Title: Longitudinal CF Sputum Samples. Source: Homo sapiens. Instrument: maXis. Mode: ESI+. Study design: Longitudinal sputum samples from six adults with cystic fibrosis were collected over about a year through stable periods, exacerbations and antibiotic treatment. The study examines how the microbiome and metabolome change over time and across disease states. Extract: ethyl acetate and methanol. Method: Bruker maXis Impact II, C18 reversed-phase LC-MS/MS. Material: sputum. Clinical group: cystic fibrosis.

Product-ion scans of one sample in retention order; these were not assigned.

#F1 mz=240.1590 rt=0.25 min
80.0543 6
91.0575 48
93.0730 17
103.0569 21
104.0619 6
105.0675 7
106.0662 5
107.0529 6
117.0583 10
118.0693 20
119.0711 10
120.0487 6
120.0815 38
121.0669 78
130.0661 68
131.0512 12
131.0712 12
133.0529 74
134.0590 9
136.0757 9
147.0665 9
148.0766 100
149.0795 8

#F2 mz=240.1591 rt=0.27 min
91.0580 29
92.0624 8
93.0736 8
94.0707 5
103.0575 36
104.0539 9
105.0595 6
106.0646 5
117.0572 15
118.0680 7
119.0501 4
120.0848 19
120.1154 5
121.0665 100
121.0923 8
122.0708 7
130.0667 45
130.1170 5
131.0508 17
131.0719 12
133.0544 48
134.0573 10
135.0635 5
146.0597 8
147.0694 7
148.0770 62

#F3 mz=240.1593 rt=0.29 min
77.0436 6
80.0542 6
91.0580 44
93.0735 14
103.0560 26
106.0667 12
107.0502 4
117.0582 10
118.0669 6
119.0745 6
120.0826 34
121.0663 55
122.0713 9
130.0680 31
130.0948 4
131.0549 8
133.0546 85
134.0574 7
146.0607 8
148.0777 100
149.0807 11

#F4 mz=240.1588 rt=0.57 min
77.0425 6
91.0581 43
92.0608 8
93.0738 17
94.0692 5
103.0567 36
105.0611 9
106.0679 9
107.0516 3
108.0570 3
117.0592 8
118.0671 11
120.0579 3
120.0827 40
121.0665 95
122.0693 10
130.0670 76
131.0512 19
131.0704 12
132.0545 3
133.0541 85
134.0578 9
135.0683 7
136.0794 4
146.0607 8
147.0692 6
148.0771 100
149.0797 13

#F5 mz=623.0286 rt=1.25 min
201.0829 9
228.9803 12
229.9169 9
268.9251 10
269.9322 12
289.9407 12
290.9197 11
316.9405 9
318.8406 10
330.9984 10
333.9512 9
344.8427 9
372.0926 9
373.9638 12
393.9717 24
413.9725 11
415.9741 10
416.9662 9
420.7959 11
455.9878 34
475.9900 21
477.9910 29
478.9793 10
498.9763 9
540.0074 100
558.0064 26
559.0378 11
623.0314 71

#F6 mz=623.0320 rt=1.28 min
87.0259 9
95.0142 8
113.0645 8
311.9441 13
330.9459 7
331.0077 10
331.9470 9
332.9502 7
334.9365 8
351.9637 7
352.0108 7
373.9572 8
393.9708 10
407.0165 10
415.9763 9
418.1220 9
446.1616 9
455.9893 24
475.9978 27
477.9882 35
495.9943 10
512.1189 8
519.1366 8
525.5693 9
540.0037 56
541.0155 18
558.0142 46
623.0305 100

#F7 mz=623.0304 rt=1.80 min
154.0473 13
168.0040 10
186.9794 14
187.0608 18
266.8683 18
288.9301 11
301.1081 14
308.9331 14
329.9497 14
332.9315 13
371.9666 15
391.9644 14
397.9449 11
458.0085 10
458.4967 13
475.9943 31
477.9846 31
478.9933 10
518.0114 11
525.1260 13
530.7627 14
540.0036 100
540.0641 10
541.0029 22
558.0112 29
562.9711 13
620.7595 10
623.0259 84

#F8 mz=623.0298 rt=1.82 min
125.9936 19
130.0931 11
186.9664 10
240.0895 11
278.8480 12
309.9434 18
332.9359 10
334.9208 10
362.9967 10
395.9651 12
396.9803 11
410.7763 15
413.9733 25
415.0216 11
434.8029 12
456.9989 11
457.9759 12
475.9895 47
477.9893 30
478.9828 18
515.1173 10
539.4079 10
540.0020 86
558.0142 50
559.0394 14
582.7892 11
620.9044 10
623.0303 100

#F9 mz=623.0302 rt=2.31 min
204.9768 13
205.0523 11
226.9733 13
247.9953 12
263.9467 15
314.8782 12
353.9720 32
368.1691 10
393.9572 10
416.7687 13
416.9745 12
428.8464 17
436.9811 13
466.7381 18
477.9827 55
484.1037 11
489.2267 11
504.6947 12
540.0076 100
543.7523 11
558.0090 41
559.0132 19
560.0328 10
604.8038 14
623.0311 99

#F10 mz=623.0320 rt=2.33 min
148.0892 12
185.0900 10
198.0869 12
205.1013 11
229.9495 11
231.0990 11
248.9675 11
289.9390 11
297.2149 11
351.9497 12
353.9593 13
374.9641 10
393.9666 33
413.9758 20
438.4462 13
456.0046 21
464.2349 10
469.1193 10
476.0062 17
477.9813 41
478.1273 11
478.9818 22
495.9981 10
511.4847 12
540.0064 74
541.0044 14
558.0160 31
623.0326 100

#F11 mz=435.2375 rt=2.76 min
102.0563 14
104.0565 14
140.0731 31
141.0724 13
147.1133 18
159.0748 15
168.0661 17
169.0950 16
183.1477 15
185.0901 21
187.0881 13
187.1049 12
187.1430 14
193.0959 17
195.0798 14
203.1009 100
211.1476 19
215.1384 19
221.0943 14
226.1545 21
231.0993 91
244.1648 57
269.1209 16
325.1814 35
341.1834 21
358.2098 17
368.2247 14
396.2234 26

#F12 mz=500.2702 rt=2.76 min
85.0494 12
123.0502 15
125.0729 13
129.1037 100
132.1035 18
144.0826 12
147.1272 11
166.0856 13
169.0974 16
184.1050 15
196.1128 12
199.1073 12
225.1706 13
240.1365 35
243.1298 60
244.0913 21
256.1413 15
268.1293 12
283.0782 12
286.1454 39
347.1546 12
351.1628 14
364.2068 12
369.1750 56
371.1739 12
386.7160 14
446.2247 12
484.2363 13

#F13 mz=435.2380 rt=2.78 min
102.0587 13
129.1055 27
130.1066 18
140.0719 14
166.0851 15
171.1200 17
175.0900 21
176.0874 14
185.0907 29
201.1221 14
203.1038 100
215.1381 23
231.0951 54
244.1639 26
245.1646 16
282.1965 12
302.1320 16
319.1498 13
325.1848 42
341.0589 13
341.1783 18
352.7229 15
358.2132 18
370.2095 17
374.1207 15
396.2287 15
412.8380 15
415.2104 16

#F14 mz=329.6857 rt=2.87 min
84.0498 15
103.0652 8
105.0426 8
110.0713 14
112.0892 22
115.0926 8
120.0829 63
129.1032 23
130.0886 16
147.1154 11
149.0599 16
155.0795 11
165.1010 8
173.1275 19
183.0930 9
197.1080 9
208.1088 9
209.0986 12
215.1395 21
223.1197 8
229.1540 12
240.1450 47
244.1649 12
251.1129 16
251.1447 7
268.1401 100
269.1447 16
300.2280 8

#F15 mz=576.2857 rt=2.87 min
110.0746 11
129.1048 7
136.0767 3
147.1135 4
156.0723 3
188.0864 2
215.1374 2
228.1339 3
229.1574 3
231.1015 3
234.1489 5
273.1252 3
320.1740 6
321.1785 3
330.1619 3
348.1655 20
371.1570 3
416.2264 2
456.2360 2
463.2462 2
471.2252 3
471.7288 3
543.2725 3
561.7383 2
567.2744 4
568.3024 3
573.3328 4
576.2862 100

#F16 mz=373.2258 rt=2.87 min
84.0849 25
86.1015 19
110.0714 15
129.1050 100
132.1030 16
136.0776 14
147.1101 9
156.1063 12
157.1061 12
184.0973 14
187.1057 9
195.0787 13
195.1143 12
197.0974 10
197.1303 14
201.1243 64
202.1271 19
215.1377 23
225.0948 10
229.1234 9
229.1549 25
240.1320 42
241.1153 12
243.1328 15
243.1626 11
278.1335 10
308.1581 11
373.2213 25

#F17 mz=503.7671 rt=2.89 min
84.0850 15
101.0751 14
120.0820 53
129.1022 18
136.0769 11
147.1152 49
171.1118 11
173.1312 11
187.1060 18
189.1237 17
201.0862 10
201.1232 13
215.1389 13
218.1482 9
229.1529 16
241.1314 12
243.1438 10
263.1414 17
269.1243 9
294.1826 36
295.1902 12
313.1901 11
357.1759 10
358.1903 10
474.2356 16
495.7225 12
501.2921 10
503.7681 100

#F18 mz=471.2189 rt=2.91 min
110.0754 15
115.0870 11
116.0734 13
129.1039 33
136.0794 10
143.1223 10
159.0799 18
185.0531 18
212.1031 57
215.1417 19
229.1174 18
229.1549 18
230.1448 14
231.0608 21
244.0912 13
254.1565 9
256.1281 100
257.1317 23
273.1574 31
297.1923 10
299.1000 10
309.1194 16
310.0978 11
325.1835 18
326.1488 11
326.1909 12
345.1040 26
452.1466 12

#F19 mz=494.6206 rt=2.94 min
129.1041 55
132.1052 24
136.0781 27
158.0936 36
175.1209 23
183.1192 20
187.1114 39
211.1471 25
215.0982 41
215.1391 30
216.1302 33
217.1215 20
230.1490 21
240.1384 25
251.1100 19
251.1288 23
263.1381 56
264.1407 25
277.1185 22
334.6550 20
359.2328 26
386.1758 43
399.2310 33
407.7375 20
456.2910 100
457.2856 30
457.3198 30
484.2234 20

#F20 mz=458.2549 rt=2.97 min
86.1005 44
110.0765 12
113.0752 18
118.0880 15
129.1060 17
130.0867 29
132.1033 20
175.1097 33
182.0823 12
182.1278 11
197.1260 12
200.1454 13
201.1224 19
202.0822 12
203.1004 21
212.1112 12
215.1401 100
216.1413 19
229.1555 29
243.1298 14
249.1209 11
272.1575 26
281.1196 12
326.1432 23
327.1508 21
357.2177 13
387.2089 12
399.2314 14

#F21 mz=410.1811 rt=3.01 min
84.0472 8
84.0844 7
86.1004 20
110.0743 15
115.0863 7
120.0821 20
129.1041 30
132.0989 9
136.0770 17
143.1192 12
165.0521 12
171.1100 8
182.0824 10
183.1161 21
201.1237 100
212.1088 7
229.1515 24
230.1530 10
240.1322 11
251.1012 13
255.1105 8
272.1409 12
329.1522 7
329.1810 7
332.1302 8
357.2472 10
358.1802 11
386.1741 23

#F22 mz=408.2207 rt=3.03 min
84.0500 8
86.1019 10
101.0742 16
120.0821 8
129.1045 45
132.1034 32
136.0786 22
143.1190 17
157.1370 10
166.0964 10
189.1226 16
197.1292 8
200.1402 10
201.1233 100
229.1150 9
229.1591 16
235.1142 11
236.1370 16
240.1354 10
251.1048 19
254.1512 9
272.1343 15
294.1454 8
341.1637 13
357.2583 8
358.1788 23
386.1746 63
387.1842 13

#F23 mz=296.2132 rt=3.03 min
98.0985 87
110.0797 27
111.0849 38
116.0753 47
116.1081 25
120.0831 37
121.1034 45
123.1254 20
125.0948 21
129.1040 37
130.0907 40
141.1298 42
142.1271 19
147.1139 30
151.1126 21
156.1429 21
158.1195 100
169.1205 24
178.1314 25
186.1517 18
188.1536 23
192.2127 19
207.1338 20
209.0945 30
225.1559 20
238.1735 22
256.1897 30
296.2132 71

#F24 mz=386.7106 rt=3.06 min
110.0742 100
114.1027 12
120.0824 24
121.0430 11
129.1032 33
130.1026 12
136.0767 68
166.0863 13
173.1273 39
201.1255 19
209.1031 12
211.1201 21
215.1364 23
228.1324 12
232.1411 12
235.1196 12
240.1646 11
241.0882 14
248.1290 11
249.0996 12
278.1511 16
290.1728 21
301.1594 12
310.1776 14
331.6691 13
336.1810 12
382.8904 13
386.7075 26

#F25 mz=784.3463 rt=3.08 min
116.0768 12
167.0895 11
201.1232 10
212.1012 33
244.1457 10
298.1332 11
325.1895 27
326.1783 11
343.1649 10
345.1081 15
423.2169 19
439.2314 13
440.2088 15
440.2584 18
539.1789 24
556.1984 43
557.2076 15
577.6404 11
634.2643 10
641.2806 19
651.2746 18
652.2584 18
653.2495 13
669.2818 100
670.2807 33
782.4340 11
782.8423 11
784.3455 16

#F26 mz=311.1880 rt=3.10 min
86.1001 38
103.0540 8
110.0734 100
120.0830 19
129.1043 14
132.1030 15
138.0703 9
157.0782 8
157.1334 25
162.1011 8
164.0799 8
166.0600 36
181.1083 36
188.0664 8
207.1244 18
209.1020 23
214.1891 7
217.1138 7
219.0963 10
228.1055 9
235.1183 79
252.0652 9
287.1588 28
289.1601 10
299.0947 9
299.1772 9
306.1546 13
306.6711 8

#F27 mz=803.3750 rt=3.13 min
187.1100 15
242.1120 13
245.0735 14
252.1328 14
311.1281 12
329.1479 21
337.1924 19
415.2499 59
416.2564 17
424.2174 15
442.2244 15
443.2257 17
472.2737 31
486.1729 15
535.2430 16
555.2035 57
556.2084 13
559.3083 22
573.2086 24
650.2607 12
668.2823 63
669.2881 33
671.2983 15
686.2956 59
687.3011 19
744.3246 12
785.3874 17
803.3807 100

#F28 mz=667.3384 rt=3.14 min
136.0762 15
159.0903 9
169.0937 9
197.1303 17
203.1006 8
207.0871 8
211.1465 7
213.0880 12
214.1170 10
215.1391 7
216.1369 7
229.1118 8
229.1537 12
230.1138 100
231.1163 23
249.1515 9
259.0987 9
297.1546 33
325.1493 32
337.1539 7
355.1740 7
438.2326 8
464.2143 7
469.2231 8
492.2173 7
503.7382 7
544.7792 9
664.3566 8

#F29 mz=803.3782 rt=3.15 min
217.0831 13
252.1311 13
280.1637 16
298.1756 24
329.1388 11
371.1245 11
386.1993 13
397.2402 13
415.2513 47
424.2112 24
445.1619 11
472.2703 23
473.2711 13
486.1926 11
513.2795 11
537.1896 12
555.2052 38
559.3047 38
573.2136 25
650.2741 24
658.3014 12
668.2812 100
669.2892 16
686.3018 45
687.2988 26
786.3624 16
787.3786 12
803.3777 80

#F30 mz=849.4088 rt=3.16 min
121.0318 4
148.0678 5
288.1219 4
299.1138 4
348.1677 11
370.2240 4
439.1924 4
474.2617 4
485.2503 4
502.2478 20
502.3031 5
503.2499 10
510.2017 3
543.2511 3
560.2481 13
562.2446 5
574.3331 4
646.2870 5
646.7308 4
661.2809 8
682.3386 4
701.8696 4
705.3137 4
727.2094 4
770.3840 4
846.4535 6
847.4372 4
849.4079 100

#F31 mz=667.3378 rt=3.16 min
137.0849 9
173.1261 9
213.0844 10
215.1392 23
226.1163 9
229.1529 9
230.1138 100
231.1112 25
240.0975 10
287.1886 8
297.1602 34
318.1074 9
325.1464 27
326.2731 9
343.1917 17
355.1672 8
361.1260 8
392.2141 8
410.2353 11
438.2270 18
457.2348 12
492.4938 8
512.6213 10
571.8477 8
578.2964 9
643.4022 8
664.3262 9
665.3227 10

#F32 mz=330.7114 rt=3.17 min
84.0831 18
86.1003 19
112.0897 43
115.0870 10
116.0740 11
120.0825 42
129.1055 58
136.0800 15
157.1094 93
166.0888 14
174.1358 56
191.1203 17
191.1396 21
197.1070 10
208.1429 13
209.1270 11
224.1775 14
230.0762 12
232.1402 16
234.1755 24
254.1471 11
263.1385 30
264.1415 23
268.1745 56
269.1783 15
284.2176 21
285.2011 100
286.2051 20

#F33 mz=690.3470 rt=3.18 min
129.1042 13
181.0992 10
185.0936 21
185.1286 23
187.1048 9
189.0869 15
215.1387 15
229.1460 11
233.0972 13
251.1066 23
261.1149 10
268.1279 14
270.1452 17
286.1346 18
300.1573 12
387.2190 39
399.2111 10
429.1571 10
435.1892 100
436.1873 24
452.2363 11
500.2723 10
506.2291 23
559.9452 10
571.3063 11
687.3624 16
688.3812 27
690.3489 38

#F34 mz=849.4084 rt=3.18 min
84.0887 6
229.1167 7
271.1328 4
294.1574 5
310.0988 5
316.1456 5
320.1693 9
348.1685 8
366.1297 5
383.1854 5
447.1578 5
456.2408 5
475.2306 4
502.2498 13
560.2428 8
621.3059 4
621.8599 4
639.3032 7
650.8678 6
661.2903 6
721.3042 4
806.6393 4
808.0027 8
816.4546 5
831.3787 4
846.3422 7
847.4410 5
849.4050 100

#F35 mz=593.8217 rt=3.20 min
84.0854 19
118.0873 33
169.0641 17
187.1089 36
201.1225 20
215.1005 18
215.1414 28
229.1192 100
229.1609 22
230.1113 18
247.1247 43
263.1382 65
326.1382 28
330.1534 20
344.1557 34
392.7317 19
397.2054 18
415.2484 29
457.2612 26
461.7625 23
483.3259 41
517.7611 30
526.2747 18
535.2959 39
535.7827 30
536.2780 22
592.3105 36
593.8232 61

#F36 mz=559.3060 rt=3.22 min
84.0840 10
86.1018 23
101.0738 29
110.0751 11
116.0739 11
120.0841 20
129.1060 24
136.0780 22
141.1038 11
143.1199 13
156.1004 11
171.0780 18
171.1145 10
183.1177 16
187.1067 19
196.1416 16
197.1304 25
200.1430 11
201.1226 100
203.1381 12
214.1544 14
215.1434 13
223.1538 12
224.1398 12
225.1210 10
229.1170 38
270.1430 12
357.1727 25

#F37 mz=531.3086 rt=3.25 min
86.1017 32
104.0581 15
116.0746 13
120.0831 34
171.1104 20
173.1338 14
183.1105 13
183.1491 13
199.1821 36
215.1385 100
227.0666 14
227.1765 30
228.1367 13
229.1151 28
230.1520 20
263.1344 26
268.1407 53
270.1413 16
287.0988 16
288.1154 15
300.1501 23
301.1669 20
302.1559 15
318.1105 22
344.1777 13
400.2178 25
456.2522 19
522.2455 15

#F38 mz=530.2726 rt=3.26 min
86.1012 15
120.0824 8
121.0863 5
132.1038 5
158.0889 5
159.0765 8
199.1791 17
200.1388 7
201.1234 17
213.0855 6
215.1386 16
216.1393 7
217.1370 10
228.1340 8
229.1567 10
240.1438 7
263.1391 7
268.1364 15
287.1388 6
320.1693 5
394.1680 6
416.7238 8
427.9853 5
433.2166 5
456.2562 6
523.2752 7
528.2637 8
530.2705 100

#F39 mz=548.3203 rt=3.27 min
86.1001 23
136.0745 20
166.0888 14
171.1134 17
173.0915 13
197.1278 23
199.1808 100
200.1804 13
201.1234 18
203.0988 14
215.1375 32
217.0810 14
227.1756 48
229.1207 21
229.1515 16
231.1653 13
244.1638 37
263.1374 64
270.1766 11
282.1766 12
302.1332 32
306.1526 14
325.1850 27
387.2164 15
396.2165 26
415.2163 30
482.7705 12
510.2823 20

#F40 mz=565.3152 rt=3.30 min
86.0999 14
110.0702 11
116.0739 14
120.0821 13
132.1031 13
136.0773 25
171.0751 28
173.1279 19
189.1233 20
201.1251 11
215.1396 30
216.1420 12
217.0816 14
223.1080 12
229.1281 13
231.1095 15
249.1582 12
254.1453 12
318.1265 14
344.1418 12
365.1862 11
385.2124 16
488.2723 12
495.2277 14
548.2676 16
557.3097 18
563.7208 13
565.3159 100

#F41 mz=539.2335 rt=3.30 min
110.0745 14
120.0819 25
129.1044 14
136.0771 100
148.0706 7
166.0826 6
169.1354 7
171.1146 6
173.1271 9
181.0586 11
183.1189 7
199.0700 8
205.0944 7
210.0964 7
215.1383 9
217.0818 17
227.0628 15
227.1034 8
242.1493 15
245.0791 14
249.1582 10
251.1007 25
254.1503 6
277.1275 6
295.1593 13
313.1874 8
380.1510 7
456.2894 7

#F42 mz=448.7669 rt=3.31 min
84.0527 8
84.0831 13
86.0995 11
102.0574 8
115.0898 7
120.0816 14
129.1038 24
132.1035 9
136.0797 19
159.0875 9
166.0892 10
197.1273 7
201.1275 10
209.0963 14
243.1291 8
247.1301 7
257.1487 7
268.1341 12
318.6992 8
320.0427 7
327.7039 16
381.2208 7
392.2259 69
392.7274 32
403.2244 8
417.2456 9
419.2474 7
448.7653 100

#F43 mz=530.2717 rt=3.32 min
84.0473 9
110.0752 8
120.0827 19
169.0971 8
173.1322 12
185.1257 8
199.1862 9
200.1406 15
201.1236 16
215.1368 16
228.1362 12
229.1166 15
229.1567 12
242.1498 10
243.1393 8
287.1342 10
300.1539 21
300.2000 9
315.1743 8
316.1834 11
350.1608 8
364.1752 9
387.2039 9
433.2092 10
472.7091 9
473.2284 11
522.2335 9
530.2748 100

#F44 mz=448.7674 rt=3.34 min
86.1007 13
102.0586 8
129.1058 14
132.1018 6
166.0892 11
173.1287 14
197.1284 6
201.1251 13
203.0684 7
209.0940 8
217.1358 8
226.1166 10
229.1158 6
229.1528 10
239.1456 8
243.1378 13
245.1247 6
245.1863 6
268.1360 9
298.1330 8
327.7057 13
392.2256 77
392.7296 13
393.2234 10
417.2461 12
419.2440 10
435.2701 6
448.7686 100

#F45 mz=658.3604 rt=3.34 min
215.1387 36
266.1501 12
267.1255 21
279.1325 97
280.1419 15
299.1746 15
326.1702 15
344.1970 13
386.7293 14
415.2667 30
421.2527 14
435.7457 19
446.2559 12
470.2748 12
481.2845 16
508.7621 15
509.2578 47
519.2988 26
541.7742 12
585.2484 13
620.9518 12
638.2662 12
655.2718 15
655.3610 23
656.3365 32
656.3929 13
656.7971 15
658.3544 100

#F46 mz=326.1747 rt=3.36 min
84.0464 9
86.1013 28
115.0887 32
119.0510 8
120.0818 30
129.1061 13
130.1013 9
153.0704 19
156.1009 9
171.0793 17
175.1205 33
183.1107 10
185.1001 8
188.0706 8
201.1242 100
202.1242 12
223.1549 8
229.1179 14
229.1540 9
253.1647 32
254.1714 10
262.1551 12
263.1389 10
271.1749 15
288.2004 80
289.2018 18
305.1610 42
322.1888 16

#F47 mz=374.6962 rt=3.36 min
84.0483 34
84.0841 13
86.1008 41
102.0580 14
120.0825 32
129.1022 31
132.1050 45
136.0797 11
139.0522 12
141.0673 16
175.1187 24
181.0602 30
197.1298 81
199.0728 16
199.1815 14
215.1378 98
217.0818 28
217.1358 12
225.1235 17
229.1542 100
230.1574 16
243.1340 26
254.1491 15
263.1406 12
269.0986 15
277.1796 12
286.1627 12
357.2506 19

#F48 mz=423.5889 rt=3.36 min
84.0853 23
86.1021 35
102.0589 26
120.0841 58
129.1041 100
132.1013 16
136.0786 22
155.0794 18
156.0811 15
159.0891 18
173.0930 20
173.1344 16
186.1220 84
199.1051 20
227.1093 14
256.1628 16
267.1844 22
281.1955 19
283.1349 40
285.1924 36
299.2088 19
300.1650 28
312.1898 15
370.2737 19
395.2384 23
396.2247 19
398.2697 42
413.2501 38

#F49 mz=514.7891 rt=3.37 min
110.0733 14
132.1058 19
156.0776 15
157.1110 15
157.1348 13
171.1117 17
173.1288 22
185.1660 14
187.1076 16
187.1447 25
201.1220 36
214.1144 13
215.1368 51
229.1521 18
243.1303 30
244.0920 17
263.1342 14
286.1755 14
357.1717 13
373.2440 12
385.2157 14
400.7400 16
423.2065 15
434.2628 13
458.2507 28
458.7551 18
506.2780 19
514.7930 100

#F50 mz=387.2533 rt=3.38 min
86.0997 24
112.1145 10
115.0875 24
120.0856 19
173.1274 14
183.1209 12
185.1040 35
201.1209 11
215.1381 15
242.1902 28
247.1841 17
248.1712 10
253.1649 59
254.1678 11
255.1399 10
263.1384 100
264.1414 20
268.1722 18
270.1867 28
287.2149 64
290.7184 39
291.2201 11
304.7107 14
305.2128 12
313.7307 11
364.2475 14
371.2883 10
387.2562 45

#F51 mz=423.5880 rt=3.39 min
86.1001 30
120.0833 18
129.1040 100
144.0805 12
151.0876 10
175.0832 8
186.1230 43
187.1287 11
196.1075 9
199.1102 16
215.1315 10
227.1008 20
231.1493 9
255.1425 9
256.1637 12
267.1789 15
268.1444 9
268.1793 12
282.1643 16
283.1414 28
285.1906 28
299.2050 22
300.1660 17
343.2309 8
357.1443 9
395.2338 10
398.2764 50
413.2472 14
